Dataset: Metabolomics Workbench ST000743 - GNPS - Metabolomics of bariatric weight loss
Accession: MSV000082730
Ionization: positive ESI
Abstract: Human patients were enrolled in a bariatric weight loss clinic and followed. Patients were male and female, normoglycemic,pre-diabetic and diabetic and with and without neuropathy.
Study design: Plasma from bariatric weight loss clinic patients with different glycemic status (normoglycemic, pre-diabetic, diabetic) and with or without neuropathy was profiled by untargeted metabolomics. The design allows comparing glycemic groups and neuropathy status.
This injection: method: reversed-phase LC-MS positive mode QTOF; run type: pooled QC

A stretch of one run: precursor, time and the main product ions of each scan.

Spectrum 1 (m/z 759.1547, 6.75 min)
124.9994 2.3; 184.0733 100.0; 185.0768 13.8; 757.1535 2.2

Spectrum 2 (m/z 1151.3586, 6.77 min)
184.0732 7.2; 577.5119 4.2; 723.4963 4.3; 755.6281 2.8; 756.6061 2.9; 760.5837 77.7; 761.5866 8.3; 761.6206 3.0; 782.5645 100.0; 783.5413 3.9; 783.5751 7.3; 1151.3627 56.0

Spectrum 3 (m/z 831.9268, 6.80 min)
146.9837 5.5; 184.0741 61.2; 185.0775 8.0; 186.0782 2.8; 506.3571 4.8; 528.3394 2.3; 627.5368 4.4; 648.5045 6.4; 648.5671 25.8; 648.5908 4.3; 649.5173 93.1; 772.5615 42.0; 773.5123 98.6; 773.5856 2.4; 773.6175 2.4; 786.6080 3.4; 810.6040 91.8; 811.6083 100.0; 812.5983 13.1; 812.6243 4.4; 829.0063 4.3; 829.8997 7.9; 829.9440 4.9

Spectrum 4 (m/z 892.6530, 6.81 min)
184.0728 7.1; 834.5944 100.0; 892.6536 19.8

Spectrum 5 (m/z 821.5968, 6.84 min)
184.0728 100.0; 185.0758 12.6; 649.5169 8.0; 773.5092 8.1; 810.5938 75.2

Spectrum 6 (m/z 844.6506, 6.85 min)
184.0724 10.8; 786.6002 100.0; 844.6469 27.4

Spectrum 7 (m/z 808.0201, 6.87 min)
146.9806 3.2; 184.0731 55.9; 185.0738 3.9; 603.5223 3.3; 603.5461 8.1; 625.5177 24.6; 652.5620 2.3; 749.5097 39.0; 786.5981 73.9; 787.6044 100.0; 788.6127 31.0

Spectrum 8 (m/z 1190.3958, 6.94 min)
184.0724 4.9; 625.5131 3.2; 749.4990 5.9; 749.5312 2.2; 774.5950 2.1; 786.5979 68.7; 787.6125 12.1; 808.5839 100.0; 809.5894 4.6

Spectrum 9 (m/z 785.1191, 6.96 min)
124.9985 2.4; 184.0727 100.0; 185.0753 9.0; 760.5959 5.1; 761.5875 3.5; 782.5639 4.7; 783.5687 6.2

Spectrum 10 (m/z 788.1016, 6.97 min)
124.9991 4.2; 184.0726 100.0; 185.0755 21.7; 186.0770 3.6; 785.0901 2.3

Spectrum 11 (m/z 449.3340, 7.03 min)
59.0626 100.0; 83.0845 6.1; 407.3869 33.7

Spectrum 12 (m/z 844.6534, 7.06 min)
184.0725 16.2; 786.6012 100.0

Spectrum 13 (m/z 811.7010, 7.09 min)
184.0735 100.0; 185.0761 14.7; 809.0223 4.1

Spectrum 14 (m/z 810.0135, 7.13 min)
184.0722 100.0; 750.5206 2.9; 750.5539 2.1; 784.5799 2.4; 785.5867 2.7; 808.0174 3.3

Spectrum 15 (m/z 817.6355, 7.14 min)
184.0718 36.3; 185.0777 2.6; 186.0759 2.7; 633.5101 2.2; 634.5212 5.1; 634.5417 4.5; 757.5018 2.8; 757.5316 2.1; 758.5170 53.5; 759.6357 100.0; 813.6161 3.4; 814.9868 2.7

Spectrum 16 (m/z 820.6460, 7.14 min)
184.0726 100.0; 762.6014 83.2

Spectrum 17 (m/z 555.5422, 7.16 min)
253.2705 2.5; 264.2680 10.1; 265.2705 23.1; 266.2747 12.8; 267.2751 8.8; 283.2826 4.7; 284.2919 3.5; 285.2877 2.3; 507.5219 3.4; 517.5104 2.1; 519.5242 8.3; 535.5261 4.9; 536.5236 2.3; 537.5322 100.0; 555.5441 20.5

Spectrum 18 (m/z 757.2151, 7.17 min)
184.0735 100.0; 616.5604 49.7

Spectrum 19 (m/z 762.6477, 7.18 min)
86.0980 3.4; 125.0006 8.4; 184.0733 100.0; 184.9634 2.1; 185.0750 3.2; 186.0780 2.1; 492.3463 4.0; 510.3564 6.8; 579.5332 2.9; 760.1674 16.2

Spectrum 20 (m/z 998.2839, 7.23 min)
207.0282 0.9; 221.0803 0.9; 223.0625 1.5; 281.0512 3.4; 295.0990 0.7; 297.0868 1.7; 326.9645 0.6; 341.0211 4.5; 355.0694 13.0; 369.1181 1.2; 371.1006 13.7; 415.0410 0.6; 429.0869 10.0; 445.1182 9.9; 503.1093 5.4; 519.1360 2.9; 579.5327 3.7; 593.1677 0.9; 720.5486 1.5; 810.6003 1.0; 947.2378 0.7; 963.2491 13.0; 981.5760 0.8; 981.6108 0.8; 998.2870 100.0

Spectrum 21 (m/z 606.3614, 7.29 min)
147.1169 4.6; 159.0802 7.3; 193.0422 5.5; 205.0417 6.0; 213.1632 6.5; 214.1668 6.0; 215.1426 15.7; 216.1469 13.1; 223.0520 37.5; 224.0550 19.8; 225.0678 5.1; 241.0626 11.1; 242.0651 5.3; 243.1738 7.5; 244.1776 8.6; 271.2059 32.2; 272.2093 41.4; 279.1148 100.0; 280.1182 81.9; 297.1258 16.8; 298.1282 14.5; 305.0351 5.1; 335.1768 65.4; 336.1807 87.9; 343.0858 13.9; 344.0892 11.5; 361.0972 8.2; 362.0995 7.5; 400.1526 5.3; 418.1645 5.1; 438.1328 7.0; 493.1898 6.6; 494.1936 21.3; 549.2534 5.2; 550.2538 34.1; 604.3859 9.0

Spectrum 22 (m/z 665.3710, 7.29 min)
159.0775 2.5; 215.1405 6.3; 241.0638 2.5; 259.0680 2.3; 271.2047 5.4; 279.1131 7.0; 297.1205 4.2; 315.1358 3.1; 335.1698 6.0; 361.0908 3.6; 417.1634 2.8; 485.2917 2.1; 493.2061 2.9; 511.1999 8.3; 541.3459 3.1; 567.2666 42.5; 605.3182 32.4; 623.3242 100.0; 630.5308 2.0; 648.5456 2.8; 665.3670 32.9

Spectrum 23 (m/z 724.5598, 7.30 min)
361.2767 3.4; 364.2620 1.5; 580.5413 1.8; 581.5383 33.6; 582.5409 20.8; 583.5466 76.6; 724.5607 100.0

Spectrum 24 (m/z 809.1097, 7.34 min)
184.0727 100.0; 185.0801 9.5; 580.5323 10.8; 605.5538 4.2; 619.5473 3.4; 624.5623 14.6; 624.5977 6.6; 625.5717 77.3; 626.4864 3.4; 626.5312 10.6; 626.5720 21.5; 627.5194 9.7; 748.5369 3.8; 748.5769 17.8; 749.5579 98.2; 750.4926 3.8; 750.5632 39.8; 751.5314 15.8; 774.5621 6.1; 774.6072 9.6; 784.5869 18.3; 785.6037 3.8; 788.6053 25.5; 788.6324 22.7; 789.6135 18.3; 789.6519 8.0; 807.5806 4.2; 809.1157 60.5

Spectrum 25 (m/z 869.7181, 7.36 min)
184.0732 13.1; 810.5892 2.1; 811.5950 9.5; 811.6668 100.0; 869.7185 30.3

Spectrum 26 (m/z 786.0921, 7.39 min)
124.9998 2.4; 184.0730 100.0; 185.0771 2.9; 767.6440 2.3

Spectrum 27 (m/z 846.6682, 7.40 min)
184.0736 11.3; 788.6177 100.0; 846.6573 43.5

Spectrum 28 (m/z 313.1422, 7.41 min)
91.0548 63.3; 109.1041 2.5; 149.0233 100.0; 170.0875 4.2; 205.0840 24.8; 205.0965 7.4; 212.1234 2.1; 239.0791 6.0; 253.2231 6.2; 295.2471 5.8; 296.2169 5.8; 313.1456 40.2

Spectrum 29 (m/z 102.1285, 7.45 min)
58.0683 2.3; 60.0470 100.0; 60.0836 23.7; 102.1275 94.1

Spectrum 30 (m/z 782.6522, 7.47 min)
184.0730 75.8; 262.2543 18.9; 584.5756 9.0; 599.5011 9.2; 602.5869 40.5; 620.6084 5.2; 641.5686 3.3; 723.4869 11.0; 764.6372 100.0; 780.0916 4.4
